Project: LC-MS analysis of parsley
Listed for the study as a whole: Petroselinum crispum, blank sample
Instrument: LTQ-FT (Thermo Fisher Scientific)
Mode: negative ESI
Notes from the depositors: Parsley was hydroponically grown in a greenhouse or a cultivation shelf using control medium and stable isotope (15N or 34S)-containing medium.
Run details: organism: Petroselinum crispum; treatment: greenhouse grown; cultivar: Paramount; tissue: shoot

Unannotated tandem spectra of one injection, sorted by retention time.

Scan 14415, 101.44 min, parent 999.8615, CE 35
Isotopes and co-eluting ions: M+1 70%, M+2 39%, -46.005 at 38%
STRONG (> 33 %) at m/z 982.5083, 983.7012.
MEDIUM (8–33 %) at m/z 546.0735, 745.5394, 782.5695, 853.2021, 938.3096, 981.0228.
WEAK (≤ 8 %) at m/z 529.9712, 687.4285, 721.8807, 798.7052, 825.2147, 911.8622, 939.0459, 957.4739.

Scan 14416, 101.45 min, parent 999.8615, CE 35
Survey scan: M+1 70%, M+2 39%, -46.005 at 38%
STRONG (> 33 %) at m/z 983.8071.
MEDIUM (8–33 %) at m/z 507.1028, 622.5265, 718.0501, 735.6154, 755.3149, 771.5938, 896.0945, 940.1100, 942.7557, 957.5681, 969.9783, 984.6145.
WEAK (≤ 8 %) at m/z 493.2795, 661.5648, 751.7474, 859.8777, 876.8369, 901.3815, 965.7483, 996.9595, 997.7449.

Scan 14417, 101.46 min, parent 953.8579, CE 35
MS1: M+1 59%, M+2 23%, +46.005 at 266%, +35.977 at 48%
STRONG (> 33 %) at m/z 699.6287, 937.9126.

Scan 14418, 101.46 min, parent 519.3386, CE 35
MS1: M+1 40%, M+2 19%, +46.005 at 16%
STRONG (> 33 %) at m/z 475.3290, 501.4188, 503.3480.
MEDIUM (8–33 %) at m/z 265.0738, 476.4076, 502.3967, 504.3942.
WEAK (≤ 8 %) at m/z 465.4293, 477.3613.

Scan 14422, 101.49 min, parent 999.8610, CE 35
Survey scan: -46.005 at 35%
STRONG (> 33 %) at m/z 965.6003, 982.4061, 983.4856.
MEDIUM (8–33 %) at m/z 539.8361, 670.2346, 732.9534, 746.5866, 756.2289, 794.2789, 886.9797, 893.1698, 920.7405, 955.7549, 980.8149, 996.5303.
WEAK (≤ 8 %) at m/z 592.0305, 718.5289, 900.6526.

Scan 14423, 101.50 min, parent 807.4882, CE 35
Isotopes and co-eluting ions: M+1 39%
STRONG (> 33 %) at m/z 749.3405, 760.9210, 761.5869, 788.7868, 789.7991.
MEDIUM (8–33 %) at m/z 353.1803, 507.6580, 523.4398, 535.5463, 549.7652, 603.6027, 663.6824, 665.6828, 684.6623, 687.4571, 691.7175, 701.6983, 703.6884, 718.7068, 732.7936, 745.6906, 746.5652, 747.1844, 747.9959, 763.7997, 771.5208, 777.6016, 787.0638.

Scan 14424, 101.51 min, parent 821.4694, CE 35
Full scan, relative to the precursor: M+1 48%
STRONG (> 33 %) at m/z 775.2727.
MEDIUM (8–33 %) at m/z 677.5270, 748.1487, 760.8372, 777.7493, 802.7021, 803.7896.
WEAK (≤ 8 %) at m/z 249.2399, 445.1755, 463.8297, 538.3123, 543.0835, 563.6201, 603.3689, 615.6844, 634.7326, 691.5517, 693.1733, 721.6996, 728.5538, 737.1785, 759.6847, 761.8577, 762.5911, 776.7344, 784.7667, 785.7777, 787.7628.

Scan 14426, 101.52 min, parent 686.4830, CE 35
STRONG (> 33 %) at m/z 279.2635.
MEDIUM (8–33 %) at m/z 255.3065, 280.2343, 423.3396.
WEAK (≤ 8 %) at m/z 424.4045, 641.9129, 667.5222, 668.4807, 669.4387.

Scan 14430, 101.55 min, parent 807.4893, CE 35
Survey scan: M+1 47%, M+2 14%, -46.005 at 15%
STRONG (> 33 %) at m/z 746.7122, 760.8421, 762.6711, 788.5954, 789.2737, 789.9131.
MEDIUM (8–33 %) at m/z 464.2877, 485.0187, 549.7203, 577.5654, 591.7628, 655.1287, 675.2834, 703.6260, 705.9204, 718.7619, 723.3132, 731.4456, 732.5246, 744.6968, 745.6516, 747.6212, 749.7177, 759.3710, 761.4758, 763.6648, 771.7820, 772.6477.

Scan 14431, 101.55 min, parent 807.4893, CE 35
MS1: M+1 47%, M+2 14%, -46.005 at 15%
STRONG (> 33 %) at m/z 789.8074, 790.6479.
MEDIUM (8–33 %) at m/z 478.2530, 495.5730, 507.5645, 747.7833, 749.7828, 761.7758, 762.4318, 763.7722, 764.7018, 777.9157.
WEAK (≤ 8 %) at m/z 559.3685, 577.3827, 582.6714, 607.4831, 637.5371, 690.9763, 702.3527, 706.6953, 708.7964, 728.0281, 730.1676, 738.1804, 745.9080, 746.9203, 750.7021, 766.0914.

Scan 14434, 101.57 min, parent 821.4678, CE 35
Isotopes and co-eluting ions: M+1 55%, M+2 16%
STRONG (> 33 %) at m/z 775.2072.
MEDIUM (8–33 %) at m/z 763.0090, 802.7213, 803.7097.
WEAK (≤ 8 %) at m/z 249.2653, 445.1857, 491.3762, 509.2792, 537.3680, 540.4610, 565.3815, 578.4984, 677.3442, 704.9254, 717.5255, 723.7217, 753.4366, 757.2895, 760.1950, 761.5997, 776.1533, 777.0265, 777.9271, 784.7556, 785.5446, 791.2621.

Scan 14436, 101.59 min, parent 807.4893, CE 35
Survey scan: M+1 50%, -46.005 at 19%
STRONG (> 33 %) at m/z 747.6920, 760.3773, 761.4745, 788.6666, 789.8374.
MEDIUM (8–33 %) at m/z 249.0850, 508.0441, 537.7285, 591.7453, 690.1806, 690.8835, 718.8926, 731.8723, 743.7969, 744.8123, 745.6936, 746.5800, 749.1266, 759.2247, 762.4564, 763.5947, 767.4603, 771.4572, 772.5850, 775.8762, 786.9062.
WEAK (≤ 8 %) at m/z 637.4598, 733.7329.

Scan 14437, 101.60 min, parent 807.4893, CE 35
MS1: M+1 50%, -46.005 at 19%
STRONG (> 33 %) at m/z 747.6862, 763.7059, 789.7730, 790.6251.
MEDIUM (8–33 %) at m/z 549.5601, 618.1302, 719.7546, 761.6827, 764.5225, 773.5614, 777.2815.
WEAK (≤ 8 %) at m/z 528.3268, 565.2872, 623.8433, 649.5297, 677.5002, 679.7788, 687.1196, 689.7700, 706.2063, 721.7186, 730.7896, 734.5606, 744.0511, 762.3841, 765.5870, 772.1843, 778.2755.

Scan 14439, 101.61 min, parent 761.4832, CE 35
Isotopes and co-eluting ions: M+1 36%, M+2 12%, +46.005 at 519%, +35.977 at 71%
STRONG (> 33 %) at m/z 249.2991, 507.3641, 699.6728, 716.8410, 717.8525, 740.9979, 743.5975, 746.6345.
MEDIUM (8–33 %) at m/z 275.1833, 293.1810, 495.4097, 508.3306, 511.0728, 536.6265, 659.7614, 673.7464, 674.8221, 675.7083, 677.4518, 701.3271, 702.2875, 703.3939, 714.7889, 715.6943, 725.6526, 742.8046, 744.5092, 745.6783.

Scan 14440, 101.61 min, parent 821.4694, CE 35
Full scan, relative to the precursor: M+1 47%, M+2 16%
STRONG (> 33 %) at m/z 775.3453, 803.7186.
MEDIUM (8–33 %) at m/z 761.7170, 776.8245, 802.7391.
WEAK (≤ 8 %) at m/z 277.2509, 307.1483, 445.3607, 464.4286, 475.5216, 521.4271, 553.7352, 607.7602, 619.4916, 631.3206, 649.5291, 677.3828, 705.1589, 713.0966, 730.9867, 734.4592, 736.4272, 757.6202, 758.8189, 759.6062, 763.6050, 777.8813, 791.6862.

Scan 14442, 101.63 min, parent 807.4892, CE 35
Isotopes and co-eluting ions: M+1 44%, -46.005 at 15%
STRONG (> 33 %) at m/z 789.6859, 790.7270.
MEDIUM (8–33 %) at m/z 478.3337, 495.7949, 689.7365, 718.0435, 719.8538, 732.7080, 743.1149, 745.6802, 746.9972, 747.6680, 748.5922, 761.2789, 762.3887, 763.3613, 772.4564, 777.5476.
WEAK (≤ 8 %) at m/z 421.6897, 455.3250, 520.6161, 578.8000, 661.7744, 663.7350, 669.6400, 734.1581, 764.6287, 778.7950.

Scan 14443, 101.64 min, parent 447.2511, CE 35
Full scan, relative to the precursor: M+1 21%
STRONG (> 33 %) at m/z 279.2404.
WEAK (≤ 8 %) at m/z 429.4473.

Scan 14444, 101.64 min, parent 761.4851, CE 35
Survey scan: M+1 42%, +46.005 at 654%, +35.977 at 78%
STRONG (> 33 %) at m/z 507.2659, 717.6111, 743.6154.
MEDIUM (8–33 %) at m/z 253.0859, 275.2443, 293.2625, 508.2294, 511.1120, 595.4597, 627.5596, 673.5841, 680.7244, 681.6094, 699.7604, 701.5811, 703.7147, 714.4714, 715.6492, 716.5567, 725.6610, 741.0801, 742.5372, 744.5840, 745.4446, 746.7053.
WEAK (≤ 8 %) at m/z 619.7957, 656.8558, 702.5108.

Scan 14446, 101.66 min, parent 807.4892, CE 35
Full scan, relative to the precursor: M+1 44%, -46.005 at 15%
STRONG (> 33 %) at m/z 790.8545, 791.7402.
MEDIUM (8–33 %) at m/z 225.2267, 505.3808, 521.5996, 590.3168, 607.8417, 617.5603, 630.7311, 637.4257, 659.1430, 663.9041, 689.7877, 705.4688, 707.5703, 716.9626, 720.6163, 725.0010, 744.8181, 748.9616, 749.6677, 751.4599, 763.0793, 764.8961, 771.4910, 775.7180, 777.5386, 790.1273.

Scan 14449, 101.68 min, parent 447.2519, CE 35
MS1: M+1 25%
STRONG (> 33 %) at m/z 279.2405.
WEAK (≤ 8 %) at m/z 429.2761.

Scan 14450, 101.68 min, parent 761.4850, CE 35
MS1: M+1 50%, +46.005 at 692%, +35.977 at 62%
STRONG (> 33 %) at m/z 699.7374, 715.1765, 717.8000, 743.6788, 761.4941.
MEDIUM (8–33 %) at m/z 249.2817, 275.2103, 293.3665, 507.3773, 508.4083, 511.1884, 655.7992, 675.7973, 693.2776, 703.6024, 716.1815, 716.9720, 725.8428, 741.0893, 742.5128, 744.4793, 745.5735, 746.6603.
WEAK (≤ 8 %) at m/z 591.5629, 663.6510, 673.6894, 681.7546, 700.9092.

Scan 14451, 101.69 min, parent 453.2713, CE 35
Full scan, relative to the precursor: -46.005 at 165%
STRONG (> 33 %) at m/z 407.3014.
MEDIUM (8–33 %) at m/z 391.3665, 395.3608, 409.3800, 435.4888.
WEAK (≤ 8 %) at m/z 393.3481, 408.3880, 417.3589, 434.6986.

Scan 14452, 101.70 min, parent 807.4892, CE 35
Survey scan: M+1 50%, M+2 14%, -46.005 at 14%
STRONG (> 33 %) at m/z 591.0198, 724.9422, 773.3516, 790.7056, 791.6058.
MEDIUM (8–33 %) at m/z 469.3766, 479.2939, 507.8929, 537.6392, 565.4133, 579.3975, 595.6096, 623.4741, 704.8658, 707.0021, 721.8608, 745.0847, 746.6678, 748.6978, 749.4435, 750.0529, 750.7833, 765.2421, 765.9603, 772.3102, 775.5644, 777.4946, 778.5499.

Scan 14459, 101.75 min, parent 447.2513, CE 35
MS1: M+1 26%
STRONG (> 33 %) at m/z 279.2476.
WEAK (≤ 8 %) at m/z 429.4914.

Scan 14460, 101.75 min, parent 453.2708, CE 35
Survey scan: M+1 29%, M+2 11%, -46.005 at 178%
STRONG (> 33 %) at m/z 407.2979.
MEDIUM (8–33 %) at m/z 391.4017, 395.3520, 409.4425, 434.7291.
WEAK (≤ 8 %) at m/z 393.3192, 408.4087, 417.2947.

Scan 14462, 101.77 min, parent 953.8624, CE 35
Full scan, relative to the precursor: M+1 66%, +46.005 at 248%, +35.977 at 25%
STRONG (> 33 %) at m/z 699.5380, 937.8154.

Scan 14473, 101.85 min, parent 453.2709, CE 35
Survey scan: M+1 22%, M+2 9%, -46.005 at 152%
STRONG (> 33 %) at m/z 407.4005.
MEDIUM (8–33 %) at m/z 395.3839, 435.5184.
WEAK (≤ 8 %) at m/z 390.8742, 393.3673, 408.4544, 409.3501, 417.4864.

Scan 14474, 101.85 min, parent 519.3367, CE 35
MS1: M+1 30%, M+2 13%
STRONG (> 33 %) at m/z 475.3362, 501.3603, 503.3906.
MEDIUM (8–33 %) at m/z 265.0094, 476.3082, 502.3975, 504.4133.
WEAK (≤ 8 %) at m/z 266.1902, 477.4053.

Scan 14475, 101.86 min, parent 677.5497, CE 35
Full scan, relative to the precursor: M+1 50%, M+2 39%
STRONG (> 33 %) at m/z 615.6813, 633.6515, 659.5451.
MEDIUM (8–33 %) at m/z 579.3893, 589.6197, 617.3707, 619.6882, 631.4196, 632.6667, 641.7342.
WEAK (≤ 8 %) at m/z 367.3501, 505.4807, 535.6304, 547.6161, 563.6978, 570.5106, 591.3861, 593.2279, 597.5888, 603.6375, 605.6878, 613.1335, 623.6033, 644.9999, 660.4765.

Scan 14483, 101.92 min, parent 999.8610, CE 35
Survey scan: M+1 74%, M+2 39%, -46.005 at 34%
STRONG (> 33 %) at m/z 981.6467, 982.6077.
MEDIUM (8–33 %) at m/z 335.6625, 645.7086, 745.4519, 803.1488, 889.4996, 955.4490.
WEAK (≤ 8 %) at m/z 555.1772, 599.3610, 611.2676, 670.1045, 757.7089, 785.6782, 794.4807, 938.3475, 967.3831.

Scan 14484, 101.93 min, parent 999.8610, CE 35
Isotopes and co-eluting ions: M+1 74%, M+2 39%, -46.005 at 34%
STRONG (> 33 %) at m/z 982.6035.
MEDIUM (8–33 %) at m/z 753.9916, 956.9635, 979.7510, 983.8577.
WEAK (≤ 8 %) at m/z 614.4285, 615.1675, 671.2806, 696.5016, 755.7972, 893.8230, 894.8655, 940.5443, 941.8534, 942.8734, 947.7687, 954.2462.

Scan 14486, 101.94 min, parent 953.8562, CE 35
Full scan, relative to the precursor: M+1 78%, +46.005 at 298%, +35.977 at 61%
STRONG (> 33 %) at m/z 699.6895, 937.7698.

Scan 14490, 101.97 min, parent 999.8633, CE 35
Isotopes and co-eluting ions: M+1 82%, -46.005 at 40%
STRONG (> 33 %) at m/z 981.3796, 982.4299.
MEDIUM (8–33 %) at m/z 700.1519, 860.0652.
WEAK (≤ 8 %) at m/z 659.7289, 745.7491, 755.3799, 763.3300, 764.3362, 852.1703, 883.3400, 938.0146, 963.7021, 967.9255.

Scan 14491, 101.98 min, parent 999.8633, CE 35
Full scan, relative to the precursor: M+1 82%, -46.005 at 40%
STRONG (> 33 %) at m/z 982.5056, 983.7107.
MEDIUM (8–33 %) at m/z 399.3651, 846.5179, 967.4703, 986.6587.
WEAK (≤ 8 %) at m/z 283.0044, 477.2047, 519.6013, 756.4602, 779.4355, 796.7200, 830.3159, 883.7855, 925.6362, 956.8842.

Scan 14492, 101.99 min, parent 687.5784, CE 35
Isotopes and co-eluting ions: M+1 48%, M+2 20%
STRONG (> 33 %) at m/z 642.1531, 642.7933.
MEDIUM (8–33 %) at m/z 644.8145, 670.4772.
WEAK (≤ 8 %) at m/z 256.3127, 279.2485, 394.3239, 410.4288, 527.2703, 580.9498, 590.6271, 619.8575, 644.0092, 652.2269, 669.4521, 671.6584, 672.7497.

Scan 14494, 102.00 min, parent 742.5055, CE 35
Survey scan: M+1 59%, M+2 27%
STRONG (> 33 %) at m/z 412.3510.
MEDIUM (8–33 %) at m/z 724.6266.
WEAK (≤ 8 %) at m/z 411.0133, 724.0240.

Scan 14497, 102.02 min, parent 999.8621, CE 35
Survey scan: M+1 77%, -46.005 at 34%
STRONG (> 33 %) at m/z 412.1852, 964.6730, 981.5188, 982.4427, 983.6583.
MEDIUM (8–33 %) at m/z 457.7169, 543.1984, 553.5432, 557.4943, 558.4006, 669.4271, 690.8104, 709.7067, 729.2571, 794.6323, 808.7855, 812.9973, 838.5028, 915.1475, 919.2028, 956.7791, 984.4938.

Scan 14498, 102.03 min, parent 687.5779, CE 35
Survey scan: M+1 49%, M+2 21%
STRONG (> 33 %) at m/z 642.7214.
MEDIUM (8–33 %) at m/z 641.7570.
WEAK (≤ 8 %) at m/z 282.2169, 619.6162, 626.4902, 643.6583, 644.5130, 669.2943, 670.5546, 671.6454, 672.3729.

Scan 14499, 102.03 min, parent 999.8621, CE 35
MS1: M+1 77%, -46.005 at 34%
STRONG (> 33 %) at m/z 447.4885, 769.9116, 983.4766.
MEDIUM (8–33 %) at m/z 374.2361, 434.4679, 481.3559, 689.8135, 885.9713, 915.2148, 929.6761, 939.3730, 943.2010, 944.0352, 958.2000, 984.6488, 991.1825, 993.5481.
WEAK (≤ 8 %) at m/z 683.5452, 729.8866, 854.6427, 913.6909.

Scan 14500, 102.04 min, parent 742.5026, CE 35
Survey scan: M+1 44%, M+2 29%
STRONG (> 33 %) at m/z 412.2426.
MEDIUM (8–33 %) at m/z 724.6264.
WEAK (≤ 8 %) at m/z 723.8192.

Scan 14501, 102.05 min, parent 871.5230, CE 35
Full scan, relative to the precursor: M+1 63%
STRONG (> 33 %) at m/z 707.4830, 725.5047, 827.5279.
MEDIUM (8–33 %) at m/z 766.8605, 783.6883, 834.9709, 853.6034.
WEAK (≤ 8 %) at m/z 385.1381, 399.3340, 463.3026, 481.8831, 489.5905, 549.6754, 559.4730, 568.2821, 575.3032, 605.7532, 625.7590, 657.5302, 688.1949, 769.4029, 785.2639, 809.8121, 825.6285, 828.1475, 829.5118, 851.5603, 854.2603.

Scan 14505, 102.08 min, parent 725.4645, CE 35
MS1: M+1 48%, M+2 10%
STRONG (> 33 %) at m/z 579.4376.
MEDIUM (8–33 %) at m/z 285.3247, 431.2620, 641.1701, 680.7496, 689.0612, 706.4960, 707.4640.
WEAK (≤ 8 %) at m/z 413.2562, 467.4035, 555.1081, 592.5605, 593.2079, 594.5155, 607.3824, 612.8706, 636.5053, 640.5472, 651.5388, 662.6205, 663.5225, 664.6680, 665.7380, 667.6642, 671.3745, 678.8859, 681.6821, 704.8813.

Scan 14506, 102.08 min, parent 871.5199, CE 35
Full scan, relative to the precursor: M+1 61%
STRONG (> 33 %) at m/z 707.5062, 725.4279, 827.3741.
MEDIUM (8–33 %) at m/z 811.6467, 852.9230, 853.8052.
WEAK (≤ 8 %) at m/z 383.4512, 397.3978, 447.7095, 461.7870, 505.5615, 561.3729, 611.6651, 615.4439, 620.0947, 643.9382, 647.9180, 653.4019, 663.8181, 713.6020, 741.5443, 787.5279, 810.2208, 828.0878, 833.4781, 835.6307, 836.7248, 854.6180.

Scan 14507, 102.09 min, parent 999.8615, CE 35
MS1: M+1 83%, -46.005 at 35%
STRONG (> 33 %) at m/z 983.5742.
WEAK (≤ 8 %) at m/z 394.4590, 408.1317, 503.3535, 588.3148, 608.1860, 633.4547, 638.2593, 639.5598, 646.8453, 648.0209, 690.5613, 695.4760, 741.8891, 758.9193, 817.9800, 818.7035, 868.8169, 877.9666, 909.8805, 918.1652, 953.8569, 957.5677, 970.8478, 981.8098, 984.4308.

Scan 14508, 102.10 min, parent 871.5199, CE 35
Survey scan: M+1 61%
STRONG (> 33 %) at m/z 708.5087.
MEDIUM (8–33 %) at m/z 562.8732, 725.3891, 726.5313, 787.9485, 827.8820, 828.7377, 853.0477, 854.2461.
WEAK (≤ 8 %) at m/z 384.3362, 391.3627, 452.5099, 501.4574, 544.5073, 546.6237, 574.1399, 615.8825, 682.1068, 707.3499, 732.0192, 762.5519, 792.4817, 810.8149, 814.7739, 830.6904, 833.6667, 836.4106, 855.0557.

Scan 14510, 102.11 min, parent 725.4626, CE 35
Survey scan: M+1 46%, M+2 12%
STRONG (> 33 %) at m/z 579.5200.
MEDIUM (8–33 %) at m/z 285.3462, 413.3748, 431.3638, 639.4072, 641.0947, 706.5364, 707.6072.
WEAK (≤ 8 %) at m/z 311.2732, 394.6889, 561.3957, 566.0453, 593.0512, 613.1144, 650.6802, 651.6807, 664.4588, 665.6422, 666.6603, 667.4926, 670.9423, 678.5192, 679.4980, 680.4632, 681.4570, 687.3351, 689.3771, 694.9852.

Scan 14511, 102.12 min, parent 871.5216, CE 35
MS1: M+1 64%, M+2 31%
STRONG (> 33 %) at m/z 707.5251, 725.4382, 827.3242.
MEDIUM (8–33 %) at m/z 853.4212.
WEAK (≤ 8 %) at m/z 308.9952, 366.2369, 381.1105, 416.8857, 439.4643, 488.5729, 505.3155, 561.3969, 583.3505, 595.5512, 611.4490, 706.8090, 722.3128, 735.1533, 736.9196, 803.3389, 811.2792, 817.9429, 825.6763, 828.7343, 829.9720, 851.1504, 854.1458.

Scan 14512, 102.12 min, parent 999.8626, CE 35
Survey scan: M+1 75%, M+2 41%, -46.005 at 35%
STRONG (> 33 %) at m/z 957.6024, 983.5247, 984.4692.
MEDIUM (8–33 %) at m/z 340.2304, 341.2101, 557.1750, 652.9107, 749.1567, 760.1383, 770.7371, 797.3643, 863.9341, 897.9065, 915.9084, 942.0317, 943.9940, 965.8866.
WEAK (≤ 8 %) at m/z 345.4167, 693.6798, 732.2907, 911.8834, 969.2584.

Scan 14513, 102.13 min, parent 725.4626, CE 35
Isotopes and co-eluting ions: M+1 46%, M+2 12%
STRONG (> 33 %) at m/z 579.3892, 580.5272.
MEDIUM (8–33 %) at m/z 413.3066, 431.3785, 707.4697, 708.6190.
WEAK (≤ 8 %) at m/z 267.3207, 285.3522, 311.3514, 414.3265, 432.4129, 497.5474, 547.2187, 551.6299, 561.5329, 642.1849, 663.6564, 665.4432, 681.5400, 682.5827, 689.8911, 691.6917, 705.8978, 711.5905.

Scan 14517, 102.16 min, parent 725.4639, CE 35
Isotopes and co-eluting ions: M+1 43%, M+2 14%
STRONG (> 33 %) at m/z 579.4521.
MEDIUM (8–33 %) at m/z 285.3327, 413.3348, 431.4164, 640.9758, 706.5505, 707.5318.
WEAK (≤ 8 %) at m/z 267.2465, 311.2716, 457.4594, 561.5252, 592.7185, 594.1301, 613.0240, 621.3883, 639.4533, 648.5975, 650.6537, 664.8160, 665.6861, 666.4875, 667.6123, 679.0878, 680.7055, 681.6732, 689.3439, 690.4308, 695.6832.

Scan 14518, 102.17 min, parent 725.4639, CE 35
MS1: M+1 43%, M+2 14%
STRONG (> 33 %) at m/z 579.4353.
MEDIUM (8–33 %) at m/z 285.2686, 413.3602, 431.3697, 580.4363, 707.6469, 708.4473, 711.3676.
WEAK (≤ 8 %) at m/z 311.2104, 414.3334, 432.4177, 465.3998, 561.3964, 605.7115, 639.6546, 648.6266, 665.7086, 666.8836, 681.4528, 682.6950, 707.0335.
